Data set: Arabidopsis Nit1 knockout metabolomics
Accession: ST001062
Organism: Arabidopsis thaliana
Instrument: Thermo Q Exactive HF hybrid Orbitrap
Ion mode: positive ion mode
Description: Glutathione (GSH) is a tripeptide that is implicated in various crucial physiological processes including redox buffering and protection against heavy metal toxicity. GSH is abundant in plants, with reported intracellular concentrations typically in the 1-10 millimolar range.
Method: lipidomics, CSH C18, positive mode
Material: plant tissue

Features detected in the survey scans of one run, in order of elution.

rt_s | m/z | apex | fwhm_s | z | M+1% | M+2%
231 | 949.530 | 9.2e5 | 1 | - | - | -
231 | 785.552 | 8.9e5 | 2 | - | - | -
231 | 832.524 | 7.2e5 | 2 | - | - | -
231 | 188.378 | 6.9e5 | 3 | - | - | -
231 | 200.074 | 6.8e5 | 36 | - | - | -
231 | 413.801 | 6.3e5 | 1 | - | - | -
231 | 313.274 | 5.8e5 | 2 | - | - | -
231 | 232.153 | 5.7e5 | 2 | - | - | -
231 | 493.440 | 5.3e5 | 1 | - | - | -
231 | 209.081 | 5.3e5 | 1 | - | - | -
231 | 232.397 | 5.3e5 | 2 | - | - | -
231 | 830.555 | 1.9e6 | 2 | 1 | 50 | -
231 | 693.450 | 1.7e6 | 5 | - | - | -
231 | 595.472 | 9.3e5 | 3 | - | - | -
232 | 791.541 | 3.7e6 | 4 | - | - | -
232 | 305.211 | 2.0e6 | 2 | - | - | -
232 | 469.280 | 1.8e6 | 2 | - | - | -
232 | 834.613 | 1.5e6 | 3 | - | - | -
233 | 146.360 | 4.6e6 | 3 | - | - | -
233 | 146.364 | 3.7e6 | 3 | - | - | -
233 | 337.274 | 3.1e6 | 3 | - | - | -
233 | 233.190 | 3.0e6 | 3 | - | - | -
233 | 475.342 | 2.8e6 | 3 | - | - | -
233 | 333.243 | 2.7e6 | 2 | - | - | -
233 | 515.374 | 2.3e6 | 3 | - | - | -
233 | 602.477 | 2.2e6 | 3 | - | - | -
233 | 309.242 | 2.1e6 | 3 | - | - | -
233 | 146.611 | 1.8e6 | 2 | - | - | -
233 | 353.269 | 1.8e6 | 3 | - | - | -
233 | 146.614 | 1.7e6 | 2 | - | - | -
233 | 489.357 | 1.7e6 | 2 | - | - | -
233 | 145.101 | 7.8e5 | 2 | - | - | -
233 | 215.088 | 7.5e5 | 4 | - | - | -
233 | 191.882 | 7.3e5 | 2 | - | - | -
233 | 304.207 | 2.3e6 | 3 | - | - | -
234 | 461.326 | 9.7e5 | 2 | - | - | -
234 | 184.074 | 2.1e6 | 3 | - | - | -
235 | 778.142 | 1.7e6 | 2 | - | - | -
236 | 304.214 | 1.6e6 | 5 | - | - | -
236 | 775.537 | 2.5e6 | 3 | - | - | -
236 | 596.478 | 2.2e6 | 5 | - | - | -
236 | 153.372 | 7.2e5 | 3 | - | - | -
237 | 238.900 | 5.5e6 | 3 | - | - | -
237 | 238.908 | 3.5e6 | 3 | - | - | -
237 | 757.526 | 1.2e6 | 3 | - | - | -
237 | 830.555 | 9.6e5 | 2 | - | - | -
237 | 826.596 | 2.7e6 | 4 | 1 | 77 | -
238 | 411.786 | 2.6e6 | 2 | 2 | 53 | -
238 | 982.647 | 1.9e6 | 2 | 1 | 69 | -
238 | 822.566 | 5.0e6 | 2 | 1 | 41 | 14
238 | 591.499 | 2.5e6 | 2 | 1 | 51 | -
238 | 208.631 | 1.8e6 | 2 | - | - | -
238 | 792.527 | 1.5e6 | 2 | 1 | 65 | 21
238 | 808.550 | 1.2e6 | 5 | 1 | 54 | -
238 | 413.802 | 1.2e6 | 2 | 2 | 55 | -
238 | 208.638 | 1.2e6 | 2 | - | - | -
238 | 434.335 | 1.1e6 | 7 | - | - | -
238 | 774.565 | 9.0e5 | 2 | - | - | -
238 | 208.882 | 8.7e5 | 2 | - | - | -
239 | 852.612 | 7.8e5 | 2 | - | - | -
239 | 839.496 | 7.6e5 | 2 | - | - | -
239 | 445.369 | 6.7e5 | 2 | - | - | -
239 | 630.510 | 5.3e5 | 4 | - | - | -
239 | 190.125 | 4.1e6 | 3 | 2 | 13 | -
239 | 190.130 | 2.9e6 | 3 | - | - | -
239 | 142.865 | 2.9e6 | 3 | - | - | -
239 | 142.869 | 2.0e6 | 3 | - | - | -
239 | 190.376 | 1.8e6 | 3 | - | - | -
239 | 415.225 | 1.5e6 | 3 | - | - | -
239 | 190.381 | 1.2e6 | 3 | - | - | -
239 | 143.116 | 1.2e6 | 3 | - | - | -
239 | 311.259 | 1.1e6 | 3 | - | - | -
239 | 185.868 | 1.1e6 | 3 | - | - | -
239 | 143.120 | 8.7e5 | 3 | - | - | -
239 | 725.477 | 8.1e5 | 3 | 1 | 30 | -
239 | 858.622 | 6.5e5 | 2 | - | - | -
240 | 185.873 | 6.7e5 | 3 | - | - | -
240 | 420.320 | 5.4e5 | 4 | - | - | -
240 | 830.593 | 9.5e5 | 3 | 1 | 71 | -
241 | 424.794 | 4.9e6 | 3 | 2 | 46 | -
241 | 433.332 | 3.8e6 | 7 | - | - | -
241 | 765.472 | 3.3e6 | 6 | 1 | 50 | -
241 | 341.306 | 1.7e6 | 5 | - | - | -
241 | 787.524 | 1.4e6 | 4 | - | - | -
241 | 537.416 | 9.0e5 | 5 | - | - | -
241 | 212.632 | 7.7e5 | 2 | - | - | -
241 | 212.639 | 5.4e5 | 2 | - | - | -
241 | 366.373 | 2.9e6 | 2 | 1 | 31 | -
241 | 714.516 | 9.9e5 | 2 | 1 | 45 | -
241 | 143.373 | 5.9e5 | 2 | - | - | -
241 | 143.369 | 5.5e5 | 3 | - | - | -
241 | 429.373 | 9.7e5 | 2 | - | - | -
241 | 184.120 | 7.8e5 | 3 | - | - | -
242 | 772.550 | 2.2e6 | 3 | 1 | 50 | -
242 | 764.018 | 1.5e6 | 3 | - | - | -
242 | 392.778 | 4.0e6 | 4 | 2 | 52 | -
242 | 942.616 | 2.7e6 | 2 | 1 | 49 | 18
242 | 750.507 | 1.8e6 | 3 | 1 | 37 | -
243 | 599.504 | 4.7e6 | 3 | 1 | 43 | 10
243 | 859.535 | 1.8e6 | 3 | - | - | -
243 | 806.540 | 9.4e5 | 3 | - | - | -
243 | 338.342 | 8.3e5 | 7 | 1 | 17 | -
243 | 816.541 | 7.3e5 | 2 | - | - | -
243 | 602.479 | 5.9e5 | 12 | - | - | -
243 | 876.561 | 4.9e6 | 3 | 1 | 55 | 19
243 | 802.597 | 2.0e6 | 2 | 1 | 54 | 14
243 | 855.500 | 1.5e6 | 3 | 1 | 55 | -
243 | 947.572 | 1.1e6 | 2 | 1 | 55 | -
243 | 824.542 | 8.1e5 | 2 | 1 | 55 | -
243 | 182.128 | 6.4e5 | 2 | - | - | -
243 | 907.523 | 5.9e5 | 3 | 1 | 88 | -
243 | 854.628 | 5.5e5 | 2 | 1 | 52 | -
244 | 686.478 | 1.1e6 | 4 | 1 | 40 | -
244 | 437.411 | 8.6e5 | 2 | - | - | -
244 | 300.145 | 8.5e5 | 10 | - | - | -
244 | 563.468 | 6.7e5 | 3 | - | - | -
244 | 769.487 | 5.1e6 | 3 | 1 | 43 | -
244 | 959.572 | 2.0e6 | 5 | 1 | 54 | 20
244 | 599.468 | 1.5e6 | 3 | 1 | 48 | -
244 | 410.778 | 1.3e6 | 3 | 2 | 66 | -
244 | 478.390 | 8.1e5 | 7 | - | - | -
244 | 366.264 | 8.0e5 | 11 | - | - | -
244 | 376.343 | 5.6e5 | 12 | 1 | 15 | -
244 | 783.503 | 5.7e6 | 2 | 1 | 43 | -
244 | 205.086 | 4.6e6 | 17 | - | - | -
244 | 820.550 | 4.4e6 | 3 | 1 | 48 | -
244 | 236.168 | 1.7e6 | 15 | - | - | -
244 | 535.412 | 1.3e6 | 2 | 1 | 45 | -
244 | 806.579 | 1.1e6 | 2 | 1 | 49 | 18
244 | 563.443 | 9.1e5 | 2 | 1 | 38 | -
244 | 200.074 | 8.3e5 | 9 | - | - | -
244 | 781.557 | 6.0e5 | 3 | 1 | 42 | -
245 | 324.217 | 2.5e6 | 9 | 1 | 23 | -
245 | 622.446 | 7.5e5 | 3 | 1 | 36 | -
245 | 752.532 | 1.3e6 | 3 | 1 | 44 | -
245 | 816.576 | 1.0e6 | 3 | 1 | 49 | -
245 | 780.482 | 9.6e5 | 3 | 1 | 40 | -
245 | 436.343 | 7.4e5 | 8 | 1 | 27 | -
245 | 430.390 | 6.2e5 | 2 | - | - | -
246 | 768.564 | 4.2e6 | 2 | 1 | 46 | 12
246 | 561.452 | 3.7e6 | 2 | 1 | 43 | -
246 | 476.432 | 3.3e6 | 5 | 1 | 29 | 6
246 | 695.466 | 3.0e6 | 6 | 1 | 48 | 11
246 | 717.448 | 2.6e6 | 4 | 1 | 42 | 13
246 | 597.488 | 2.3e6 | 4 | 1 | 42 | -
246 | 722.534 | 1.8e6 | 2 | 1 | 41 | 11
246 | 459.405 | 1.7e6 | 4 | 1 | 28 | -
246 | 131.163 | 1.1e6 | 13 | - | - | -
246 | 832.571 | 1.1e6 | 3 | 1 | 45 | -
246 | 798.566 | 8.3e5 | 3 | 1 | 50 | -
246 | 726.508 | 8.2e5 | 2 | 1 | 40 | -
246 | 307.227 | 7.4e5 | 2 | - | - | -
246 | 427.394 | 7.3e5 | 3 | - | - | -
246 | 206.090 | 6.7e5 | 10 | - | - | -
246 | 838.547 | 6.3e5 | 4 | 1 | 48 | -
246 | 325.310 | 6.2e5 | 4 | - | - | -
246 | 757.488 | 5.6e5 | 3 | - | - | -
246 | 413.363 | 5.5e5 | 2 | - | - | -
246 | 774.506 | 5.3e5 | 2 | 1 | 54 | -
246 | 800.581 | 1.0e6 | 3 | 1 | 45 | -
246 | 785.514 | 9.3e5 | 6 | 1 | 55 | -
246 | 561.488 | 7.8e5 | 3 | 1 | 39 | -
246 | 311.259 | 7.4e5 | 2 | - | - | -
246 | 543.442 | 7.4e5 | 2 | 1 | 30 | -
246 | 748.550 | 5.4e5 | 3 | 1 | 49 | -
247 | 403.771 | 3.4e6 | 3 | 2 | 60 | -
247 | 806.533 | 3.3e6 | 3 | 1 | 53 | -
247 | 214.080 | 1.6e6 | 2 | - | - | -
247 | 214.078 | 1.4e6 | 16 | - | - | -
247 | 232.120 | 1.3e6 | 8 | - | - | -
247 | 214.102 | 1.2e6 | 12 | - | - | -
247 | 216.095 | 9.4e5 | 10 | - | - | -
247 | 219.048 | 6.6e5 | 13 | - | - | -
247 | 301.141 | 1.0e6 | 6 | 1 | 24 | -
247 | 156.113 | 8.2e5 | 11 | - | - | -
248 | 776.521 | 3.4e6 | 3 | 1 | 41 | -
248 | 724.492 | 1.5e6 | 3 | 1 | 55 | -
248 | 750.505 | 1.4e6 | 2 | 1 | 43 | -
248 | 795.504 | 1.3e6 | 4 | 1 | 43 | -
248 | 973.588 | 5.5e5 | 2 | 1 | 76 | -
249 | 776.233 | 3.2e6 | 3 | 1 | 61 | 63
249 | 802.595 | 8.3e5 | 3 | 1 | 56 | -
249 | 182.128 | 7.4e5 | 3 | - | - | -
249 | 209.081 | 6.4e5 | 3 | - | - | -
249 | 350.255 | 6.0e5 | 10 | - | - | -
249 | 738.530 | 5.4e5 | 3 | - | - | -
249 | 909.555 | 2.4e6 | 3 | 1 | 48 | -
249 | 812.580 | 1.9e6 | 3 | 1 | 39 | -
249 | 521.457 | 1.2e6 | 3 | 1 | 32 | -
249 | 893.589 | 8.8e5 | 2 | 1 | 66 | -
249 | 968.632 | 8.6e5 | 3 | 1 | 75 | -
249 | 563.467 | 6.4e5 | 2 | - | - | -
250 | 280.163 | 5.2e6 | 17 | 1 | 11 | -
250 | 790.553 | 3.8e6 | 3 | 1 | 43 | -
250 | 188.631 | 3.4e6 | 3 | - | - | -
250 | 188.637 | 2.3e6 | 3 | 2 | 12 | -
250 | 806.557 | 2.1e6 | 2 | 1 | 44 | -
250 | 188.882 | 1.6e6 | 3 | - | - | -
250 | 698.475 | 1.2e6 | 3 | 1 | 53 | -
250 | 716.526 | 1.1e6 | 2 | 1 | 32 | -
250 | 188.887 | 9.9e5 | 3 | - | - | -
250 | 748.542 | 8.2e5 | 2 | - | - | -
250 | 439.394 | 8.1e5 | 2 | - | - | -
250 | 190.629 | 8.1e5 | 2 | - | - | -
250 | 958.645 | 6.4e5 | 2 | 1 | 58 | -
250 | 554.494 | 6.4e5 | 2 | - | - | -
250 | 143.369 | 6.1e5 | 3 | - | - | -
250 | 313.274 | 5.8e5 | 3 | - | - | -
250 | 184.074 | 5.6e5 | 2 | - | - | -
250 | 670.470 | 2.5e6 | 2 | 1 | 52 | -
250 | 159.031 | 9.2e5 | 8 | - | - | -
250 | 359.316 | 5.6e5 | 11 | - | - | -
250 | 236.074 | 8.0e5 | 15 | - | - | -
251 | 686.476 | 2.4e6 | 3 | 1 | 46 | -
251 | 435.360 | 5.6e5 | 2 | - | - | -
252 | 810.538 | 2.0e6 | 2 | 1 | 63 | -
252 | 447.347 | 1.7e6 | 4 | - | - | -
252 | 340.358 | 1.5e6 | 3 | - | - | -
252 | 836.626 | 1.1e6 | 2 | 1 | 70 | -
252 | 766.159 | 8.9e5 | 2 | 1 | 56 | -
252 | 772.546 | 7.5e5 | 4 | 1 | 47 | -
252 | 765.505 | 6.4e5 | 2 | - | - | -
252 | 191.639 | 5.6e6 | 2 | 2 | 13 | -
252 | 191.884 | 4.5e6 | 2 | - | - | -
252 | 749.520 | 3.9e6 | 2 | 1 | 61 | -
252 | 793.559 | 3.8e6 | 3 | - | - | -
252 | 191.890 | 2.7e6 | 2 | - | - | -
252 | 599.506 | 1.8e6 | 2 | - | - | -
252 | 788.546 | 1.7e6 | 3 | 1 | 46 | -
252 | 731.513 | 1.6e6 | 2 | - | - | -
252 | 787.477 | 1.4e6 | 2 | - | - | -
252 | 146.864 | 1.3e6 | 2 | - | - | -
252 | 788.479 | 1.2e6 | 2 | - | - | -
252 | 808.558 | 1.2e6 | 2 | 1 | 57 | -
252 | 604.493 | 9.6e5 | 2 | - | - | -
252 | 146.868 | 8.5e5 | 2 | - | - | -
252 | 538.368 | 6.0e5 | 3 | - | - | -
252 | 337.274 | 4.5e6 | 2 | 1 | 26 | -
252 | 307.227 | 3.1e6 | 3 | 1 | 21 | -
253 | 366.373 | 3.0e6 | 2 | 1 | 22 | -
253 | 547.472 | 2.5e6 | 3 | 1 | 49 | -
253 | 736.513 | 2.3e6 | 3 | - | - | -
254 | 802.534 | 5.3e6 | 3 | 1 | 53 | -
254 | 184.074 | 3.6e6 | 3 | - | - | -
254 | 439.378 | 4.2e6 | 2 | 1 | 31 | -
254 | 257.211 | 4.0e6 | 3 | 1 | 16 | -
254 | 457.389 | 1.4e6 | 2 | - | - | -
256 | 961.588 | 2.4e6 | 2 | - | - | -
256 | 239.153 | 1.5e6 | 3 | - | - | -
256 | 239.161 | 9.9e5 | 2 | - | - | -
256 | 686.477 | 3.1e6 | 3 | - | - | -
257 | 451.358 | 3.9e6 | 3 | - | - | -
257 | 429.373 | 3.8e6 | 2 | - | - | -
257 | 740.520 | 1.2e6 | 2 | - | - | -
257 | 337.274 | 3.4e6 | 3 | 1 | 16 | -
257 | 819.572 | 2.8e6 | 4 | - | - | -
257 | 862.641 | 2.2e6 | 3 | - | - | -
257 | 792.145 | 1.9e6 | 2 | - | - | -
257 | 497.311 | 1.3e6 | 3 | - | - | -
257 | 153.622 | 9.2e5 | 3 | - | - | -
257 | 757.524 | 4.1e6 | 2 | - | - | -
257 | 153.368 | 3.3e6 | 3 | - | - | -
257 | 333.243 | 2.7e6 | 3 | 1 | 33 | -
257 | 153.372 | 2.5e6 | 3 | - | - | -
257 | 452.361 | 2.0e6 | 2 | - | - | -
257 | 489.357 | 1.8e6 | 3 | - | - | -
257 | 261.221 | 1.7e6 | 3 | - | - | -
257 | 503.374 | 1.7e6 | 2 | - | - | -
257 | 153.619 | 1.6e6 | 3 | - | - | -
257 | 198.890 | 6.2e5 | 3 | - | - | -
257 | 209.136 | 6.1e5 | 3 | - | - | -
257 | 704.521 | 5.6e5 | 5 | - | - | -
258 | 543.405 | 6.5e5 | 3 | - | - | -
258 | 215.088 | 9.2e5 | 5 | - | - | -
259 | 630.509 | 3.3e6 | 4 | 1 | 44 | -
259 | 304.214 | 2.0e6 | 3 | - | - | -
259 | 758.529 | 1.8e6 | 3 | - | - | -
259 | 569.436 | 1.1e6 | 3 | - | - | -
259 | 160.076 | 1.5e6 | 1 | - | - | -
259 | 417.316 | 1.4e6 | 2 | - | - | -
259 | 767.485 | 3.4e6 | 2 | 1 | 32 | -
259 | 190.629 | 3.0e6 | 2 | - | - | -
259 | 143.369 | 2.9e6 | 2 | - | - | -
259 | 190.634 | 2.1e6 | 2 | - | - | -
259 | 143.373 | 2.0e6 | 2 | - | - | -
259 | 311.259 | 1.7e6 | 2 | - | - | -
259 | 190.880 | 1.2e6 | 2 | - | - | -
259 | 143.620 | 1.1e6 | 2 | - | - | -
259 | 465.262 | 1.0e6 | 2 | - | - | -
259 | 863.645 | 9.5e5 | 2 | - | - | -
259 | 925.532 | 8.6e5 | 1 | - | - | -
259 | 190.885 | 8.5e5 | 2 | - | - | -
260 | 790.562 | 3.1e6 | 3 | 1 | 68 | -
260 | 556.458 | 1.8e6 | 4 | 1 | 48 | -
260 | 918.615 | 1.8e6 | 2 | - | - | -
260 | 143.877 | 6.4e5 | 2 | - | - | -
260 | 710.477 | 6.4e5 | 2 | - | - | -
261 | 857.516 | 8.8e5 | 4 | - | - | -
261 | 143.873 | 7.8e5 | 4 | - | - | -
261 | 213.136 | 6.8e5 | 3 | - | - | -
261 | 416.389 | 6.5e5 | 3 | - | - | -
261 | 447.347 | 2.0e6 | 3 | 1 | 15 | -
262 | 641.515 | 4.8e6 | 2 | 1 | 50 | 12
262 | 184.624 | 4.1e6 | 2 | 2 | 12 | -
262 | 752.523 | 3.6e6 | 3 | 1 | 59 | -
262 | 184.629 | 2.6e6 | 2 | - | - | -
262 | 774.565 | 2.2e6 | 2 | 1 | 45 | -
262 | 597.488 | 2.0e6 | 2 | 1 | 55 | -
262 | 184.874 | 1.8e6 | 2 | - | - | -
262 | 184.880 | 1.3e6 | 2 | - | - | -
262 | 925.533 | 9.3e5 | 5 | 1 | 79 | -
262 | 862.572 | 7.7e5 | 4 | - | - | -
262 | 816.517 | 4.0e6 | 3 | 1 | 53 | 12
262 | 760.487 | 1.7e6 | 2 | 1 | 51 | -
262 | 1010.680 | 7.1e5 | 3 | - | - | -
263 | 214.101 | 1.0e6 | 5 | - | - | -
263 | 716.569 | 4.7e6 | 3 | 1 | 45 | 13
263 | 341.306 | 2.3e6 | 2 | 1 | 17 | -
263 | 944.632 | 1.6e6 | 4 | 1 | 51 | -
263 | 131.163 | 1.1e6 | 4 | - | - | -
263 | 427.379 | 6.3e5 | 2 | - | - | -
264 | 930.617 | 1.9e6 | 3 | - | - | -
264 | 411.786 | 1.6e6 | 4 | 2 | 66 | -
264 | 733.549 | 1.3e6 | 3 | - | - | -
264 | 549.489 | 1.0e6 | 4 | 1 | 34 | -
264 | 702.552 | 9.8e5 | 2 | - | - | -
264 | 759.503 | 9.4e5 | 2 | - | - | -
264 | 206.090 | 6.8e5 | 10 | - | - | -
264 | 182.632 | 6.2e5 | 3 | - | - | -
264 | 854.626 | 5.3e5 | 3 | 1 | 59 | -
264 | 194.154 | 1.7e6 | 16 | - | - | -
265 | 822.566 | 5.6e6 | 3 | 1 | 50 | 15
265 | 785.518 | 2.5e6 | 2 | 1 | 46 | -
265 | 671.466 | 2.2e6 | 5 | 1 | 40 | 10
265 | 905.580 | 2.2e6 | 3 | 1 | 39 | -
265 | 935.572 | 1.9e6 | 3 | 1 | 55 | 21
265 | 911.572 | 1.5e6 | 3 | 1 | 54 | 17
265 | 601.520 | 1.4e6 | 4 | - | - | -
265 | 906.620 | 1.4e6 | 3 | 1 | 52 | 18
265 | 878.577 | 1.3e6 | 4 | 1 | 53 | 14
265 | 949.588 | 9.6e5 | 4 | 1 | 64 | -
265 | 771.502 | 8.9e5 | 3 | 1 | 52 | -
265 | 931.620 | 8.7e5 | 3 | 1 | 44 | -
265 | 601.484 | 8.1e5 | 3 | - | - | -
265 | 702.506 | 7.6e5 | 4 | 1 | 40 | -
265 | 728.525 | 7.7e5 | 3 | 1 | 45 | -
266 | 599.504 | 2.6e6 | 6 | 1 | 42 | -
266 | 697.482 | 2.0e6 | 7 | 1 | 41 | 11
266 | 693.448 | 1.2e6 | 5 | 1 | 38 | -
266 | 782.498 | 8.1e5 | 3 | 1 | 38 | 12
266 | 720.467 | 7.2e5 | 4 | 1 | 32 | -
266 | 425.800 | 6.9e5 | 8 | - | - | -
266 | 436.343 | 6.6e5 | 9 | 1 | 31 | -
266 | 236.168 | 1.7e6 | 14 | 1 | 12 | -
266 | 156.113 | 8.3e5 | 10 | - | - | -
266 | 788.546 | 5.8e5 | 3 | 1 | 51 | -
267 | 700.493 | 4.3e6 | 3 | 1 | 44 | -
267 | 324.217 | 2.4e6 | 10 | - | - | -
267 | 392.288 | 1.7e6 | 14 | - | - | -
267 | 300.145 | 8.8e5 | 12 | - | - | -
267 | 770.580 | 2.0e6 | 3 | 1 | 46 | 14
267 | 719.464 | 1.8e6 | 4 | - | - | -
267 | 563.468 | 1.5e6 | 3 | 1 | 46 | -
267 | 217.089 | 9.2e5 | 11 | - | - | -
267 | 301.141 | 8.8e5 | 6 | 1 | 12 | -
267 | 214.078 | 1.3e6 | 11 | - | - | -
267 | 159.031 | 8.1e5 | 10 | - | - | -
268 | 762.555 | 3.0e6 | 3 | 1 | 56 | -
268 | 923.601 | 2.0e6 | 3 | 1 | 58 | 21
268 | 160.076 | 1.9e6 | 3 | 1 | 8 | -
268 | 214.080 | 1.3e6 | 9 | - | - | -
268 | 928.556 | 7.6e5 | 3 | 1 | 78 | -
268 | 531.409 | 2.3e6 | 3 | 1 | 26 | -
268 | 750.531 | 1.6e6 | 3 | 1 | 39 | -
268 | 561.488 | 1.5e6 | 3 | 1 | 44 | -
268 | 547.473 | 5.4e5 | 3 | 1 | 45 | -
269 | 395.332 | 1.0e6 | 3 | 1 | 30 | -
269 | 200.074 | 8.3e5 | 10 | - | - | -
269 | 325.221 | 5.7e5 | 8 | - | - | -
269 | 205.086 | 5.2e6 | 15 | - | - | -
269 | 630.510 | 1.3e6 | 3 | 1 | 32 | -
269 | 214.102 | 1.2e6 | 10 | - | - | -
269 | 216.095 | 8.9e5 | 12 | - | - | -
269 | 219.048 | 6.1e5 | 11 | - | - | -
270 | 872.603 | 3.2e6 | 3 | 1 | 47 | 17
270 | 769.500 | 5.3e6 | 4 | 1 | 44 | -
270 | 424.794 | 2.5e6 | 3 | 2 | 53 | -
270 | 906.617 | 2.4e6 | 3 | 1 | 48 | 16
270 | 726.508 | 2.3e6 | 4 | 1 | 48 | -
270 | 881.524 | 1.3e6 | 2 | 1 | 61 | 41
270 | 698.500 | 1.3e6 | 2 | 1 | 63 | -
270 | 191.133 | 7.9e5 | 3 | - | - | -
270 | 143.873 | 6.8e5 | 3 | - | - | -
270 | 903.491 | 6.1e5 | 2 | 1 | 78 | -
270 | 816.651 | 5.8e5 | 5 | 1 | 83 | -
270 | 543.493 | 5.4e5 | 5 | 1 | 55 | -
271 | 786.504 | 2.1e6 | 4 | 1 | 60 | 14
271 | 812.581 | 1.6e6 | 3 | 1 | 65 | 9
271 | 970.649 | 1.3e6 | 3 | 1 | 60 | -
271 | 591.499 | 1.0e6 | 2 | - | - | -
